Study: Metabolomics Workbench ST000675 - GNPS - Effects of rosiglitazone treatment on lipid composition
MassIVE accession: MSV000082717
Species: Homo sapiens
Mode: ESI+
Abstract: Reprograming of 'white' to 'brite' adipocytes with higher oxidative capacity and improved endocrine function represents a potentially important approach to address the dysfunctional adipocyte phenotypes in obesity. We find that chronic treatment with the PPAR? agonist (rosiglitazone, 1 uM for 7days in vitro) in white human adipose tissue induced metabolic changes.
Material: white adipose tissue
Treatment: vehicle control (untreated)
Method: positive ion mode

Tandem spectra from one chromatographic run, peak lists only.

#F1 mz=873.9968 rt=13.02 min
peak,mass,Height
1,263.2362,3
2,573.4869,20
3,574.4902,40
4,575.5023,54
5,576.5057,100
6,577.5167,6
7,578.5199,11
8,599.5025,27
9,600.5058,61
10,601.5186,14
11,602.5213,32
12,838.7352,5
13,856.7448,45

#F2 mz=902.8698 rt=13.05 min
peak,mass,Height
1,265.2523,2
2,575.5024,2
3,601.5180,21
4,602.5217,10
5,603.5314,100
6,604.5392,5
7,605.5463,21
8,629.5482,3
9,885.7847,9

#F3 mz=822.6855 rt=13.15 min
peak,mass,Height
1,521.4540,3
2,523.4706,51
3,548.4742,2
4,549.4861,100
5,551.5008,23
6,577.5168,44

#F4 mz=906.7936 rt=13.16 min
peak,mass,Height
1,577.5155,10
2,579.5311,5
3,603.5309,5
4,604.5358,18
5,605.5480,100
6,606.5511,28
7,607.5592,65
8,624.5029,2
9,632.5693,2
10,633.5790,15
11,889.8067,3

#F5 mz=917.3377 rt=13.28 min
peak,mass,Height
1,59.0632,7
2,88.1144,18
3,265.2473,3
4,589.5177,10
5,601.5245,17
6,603.5381,46
7,604.5516,4
8,611.8744,4
9,612.8831,60
10,613.8893,42
11,615.5264,4
12,617.4987,6
13,617.5463,77
14,618.5565,5
15,619.5434,4
16,619.5687,14
17,629.5532,5
18,631.5662,4
19,881.7583,10
20,899.9512,9
21,913.8550,3
22,917.3472,100

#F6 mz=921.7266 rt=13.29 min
peak,mass,Height
1,88.1134,17
2,89.1182,2
3,575.4958,2
4,576.5008,3
5,577.5101,2
6,578.5236,1
7,599.5014,1
8,600.5041,1
9,602.5130,1
10,605.5435,2
11,606.5323,1
12,620.5565,1
13,620.5781,1
14,621.5803,3
15,622.5849,1
16,623.4864,1
17,624.4962,1
18,625.5061,1
19,839.7169,1
20,904.7408,1
21,918.7917,1
22,921.7324,100

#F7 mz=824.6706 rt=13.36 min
peak,mass,Height
1,523.4719,10
2,550.4904,3
3,551.5031,100
4,579.5334,9

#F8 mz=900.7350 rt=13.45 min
peak,mass,Height
1,599.5020,6
2,600.5059,2
3,601.5172,100
4,602.5219,3
5,603.5325,56
6,883.7717,16

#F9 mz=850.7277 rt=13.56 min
peak,mass,Height
1,549.4866,7
2,550.4894,3
3,551.5020,55
4,576.5062,5
5,577.5171,100
6,579.5290,4
7,605.5462,4

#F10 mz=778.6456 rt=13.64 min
peak,mass,Height
1,116.1437,20
2,193.0143,3
3,221.0481,8
4,237.0404,2
5,461.2892,2
6,473.3317,11
7,479.3751,24
8,481.4257,3
9,491.3395,3
10,493.4154,1
11,505.3879,12
12,507.4344,1
13,519.4371,3
14,521.4634,2
15,575.4999,3
16,577.5096,5
17,603.5309,9
18,713.5860,2
19,725.6094,5
20,743.6190,40
21,761.6282,9
22,778.6559,100

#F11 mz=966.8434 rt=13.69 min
peak,mass,Height
1,88.1130,6
2,327.2341,2
3,552.5113,3
4,881.7540,68
5,883.7798,2
6,884.7685,27
7,906.7222,27
8,907.7193,3
9,908.7777,13
10,922.7644,1
11,966.8438,100

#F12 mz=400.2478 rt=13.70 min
peak,mass,Height
1,74.0973,7
2,74.1014,3
3,88.1140,100
4,339.9553,6
5,341.1534,3

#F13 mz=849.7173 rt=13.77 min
peak,mass,Height
1,548.4747,2
2,549.4871,31
3,550.4907,55
4,551.5025,18
5,552.5059,30
6,575.5026,49
7,576.5064,100
8,577.5180,16
9,578.5217,31
10,603.5344,5
11,604.5369,14
12,832.7451,4

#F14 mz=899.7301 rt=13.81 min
peak,mass,Height
1,263.2359,2
2,577.5164,2
3,578.5203,4
4,599.5026,39
5,600.5056,73
6,601.5137,60
7,602.5209,100
8,603.5316,6
9,604.5353,10
10,626.5233,3
11,864.7513,5
12,881.7564,3
13,882.7626,46

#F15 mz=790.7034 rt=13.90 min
peak,mass,Height
1,261.2233,4
2,491.4086,69
3,493.4223,100
4,495.4394,14
5,517.4220,46
6,519.4398,58
7,521.4521,4
8,545.4556,33
9,547.4701,37
10,549.4869,6
11,573.4843,44
12,575.5007,30
13,577.5155,4
14,601.5173,50
15,603.5278,14
16,605.5420,24
17,755.6561,4
18,773.6550,22

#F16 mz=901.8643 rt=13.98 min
peak,mass,Height
1,599.5015,3
2,600.5057,5
3,601.5174,53
4,602.5214,100
5,603.5325,28
6,604.5366,53
7,866.7634,2
8,884.7753,20

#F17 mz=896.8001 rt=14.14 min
peak,mass,Height
1,88.1131,4
2,263.2344,3
3,337.2728,2
4,575.5027,12
5,597.4849,30
6,599.5022,100
7,601.5164,29
8,623.5010,6
9,625.5168,3
10,861.7366,4
11,879.7417,43

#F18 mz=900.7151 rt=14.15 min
peak,mass,Height
1,599.5015,5
2,600.5047,2
3,601.5168,100
4,602.5203,3
5,603.5326,55
6,883.7688,16

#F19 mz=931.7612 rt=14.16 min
peak,mass,Height
1,74.0979,2
2,601.5215,6
3,602.5240,11
4,603.5316,19
5,604.5354,28
6,605.5505,2
7,606.5507,4
8,629.5443,5
9,630.5515,10
10,631.5652,33
11,632.5659,56
12,633.5699,5
13,634.5866,12
14,849.7017,2
15,914.8172,6
16,928.7908,2
17,931.7662,100

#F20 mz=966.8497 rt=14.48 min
peak,mass,Height
1,88.1135,6
2,523.4589,2
3,551.4875,3
4,552.5070,4
5,599.5092,3
6,879.7402,4
7,881.7504,100
8,884.7766,49
9,906.6516,3
10,906.7117,24
11,906.7917,3
12,907.7009,2
13,908.7458,4
14,908.7800,15
15,922.7404,7
16,949.6646,4
17,966.8394,89

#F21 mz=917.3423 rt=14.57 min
peak,mass,Height
1,59.0635,5
2,88.1137,7
3,589.5224,4
4,601.5253,9
5,603.5303,20
6,604.5439,2
7,611.8832,6
8,612.8844,62
9,613.8907,35
10,614.8965,5
11,615.5001,2
12,615.5323,3
13,616.5449,4
14,617.5528,38
15,618.5490,5
16,619.5355,3
17,619.5589,13
18,629.5414,2
19,882.7313,2
20,882.7808,2
21,899.7541,3
22,917.3448,100

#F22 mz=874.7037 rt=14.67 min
peak,mass,Height
1,263.2361,2
2,573.4865,2
3,575.5013,100
4,576.5046,3
5,577.5166,71
6,601.5169,83
7,603.5319,17
8,857.7541,13

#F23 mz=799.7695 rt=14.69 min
peak,mass,Height
1,497.4503,2
2,523.4693,12
3,524.4735,57
4,525.4762,100
5,526.4796,79
6,551.5045,4
7,552.5050,21
8,553.5090,39
9,554.5106,35

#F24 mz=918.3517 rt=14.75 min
peak,mass,Height
1,59.0637,8
2,88.1140,5
3,601.5095,2
4,602.5264,7
5,603.5413,6
6,604.5436,8
7,612.8857,9
8,613.8928,84
9,614.9014,12
10,617.5445,8
11,618.5540,15
12,619.5641,3
13,620.5727,7
14,900.7949,2
15,918.3507,100

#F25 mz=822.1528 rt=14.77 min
peak,mass,Height
1,520.4421,3
2,521.4553,33
3,522.4584,62
4,523.4706,49
5,524.4741,56
6,547.4694,49
7,548.4752,100
8,549.4852,63
9,550.4901,58
10,551.5002,13
11,551.5455,3
12,575.5027,24
13,576.5067,75
14,577.5176,21
15,578.5225,20
16,603.5481,4
17,604.5363,18
18,804.7094,5

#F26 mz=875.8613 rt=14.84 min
peak,mass,Height
1,263.2366,2
2,574.4897,2
3,575.5026,55
4,576.5060,100
5,577.5180,39
6,578.5213,70
7,601.5179,40
8,602.5217,88
9,603.5337,8
10,604.5369,18
11,840.7493,3
12,858.7610,18

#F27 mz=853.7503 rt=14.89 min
peak,mass,Height
1,551.5028,34
2,552.5067,58
3,579.5341,52
4,580.5377,100
5,608.5692,4

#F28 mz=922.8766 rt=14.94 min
peak,mass,Height
1,88.1135,13
2,287.2400,1
3,339.2915,1
4,551.5018,1
5,575.5035,5
6,577.5138,6
7,579.5287,1
8,599.4968,1
9,601.5186,9
10,621.5808,2
11,623.4996,4
12,625.5143,6
13,649.5208,4
14,649.6153,2
15,856.7458,1
16,887.7484,1
17,905.7535,7
18,922.8695,100

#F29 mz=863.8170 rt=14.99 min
peak,mass,Height
1,59.0640,6
2,562.4879,5
3,563.5032,51
4,564.5054,100
5,565.5176,15
6,566.5223,25
7,575.5007,17
8,576.5054,32
9,577.5181,17
10,578.5219,34
11,589.5170,31
12,590.5226,62
13,591.5293,6
14,592.5372,14
15,603.5323,16
16,604.5379,35
17,846.7546,7

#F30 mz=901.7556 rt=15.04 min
peak,mass,Height
1,599.4994,2
2,600.5042,5
3,601.5154,53
4,602.5197,100
5,603.5320,27
6,604.5345,52
7,866.7628,2
8,884.7686,21
